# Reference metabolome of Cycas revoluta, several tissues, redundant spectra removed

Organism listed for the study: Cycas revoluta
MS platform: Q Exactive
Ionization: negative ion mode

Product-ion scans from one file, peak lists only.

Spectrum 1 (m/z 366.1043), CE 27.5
  59.0138:4
  61.9883:100

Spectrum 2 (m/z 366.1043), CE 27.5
  61.9883:100

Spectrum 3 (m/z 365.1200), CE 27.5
  59.0138:4
  61.9883:100

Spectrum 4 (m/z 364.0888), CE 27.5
  61.9884:100
  78.9590:15
  88.9880:6
  96.9601:98
  96.9693:21

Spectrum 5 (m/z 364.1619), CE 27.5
  61.9884:100

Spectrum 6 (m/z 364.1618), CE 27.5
  61.9884:100

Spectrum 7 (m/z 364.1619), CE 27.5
  61.9883:100
  211.1343:10

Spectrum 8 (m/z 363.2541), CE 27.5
  59.0138:100

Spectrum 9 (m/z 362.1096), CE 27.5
  61.9883:100

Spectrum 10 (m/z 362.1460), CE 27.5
  61.9884:100

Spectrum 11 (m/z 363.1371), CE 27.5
  52.4780:39
  58.1366:38
  59.0141:54
  60.3242:38
  62.5414:41
  92.1016:100
  275.4579:51

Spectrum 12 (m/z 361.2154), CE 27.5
  59.0139:34
  61.9884:100
  87.9740:21
  301.1699:30
  324.3032:22
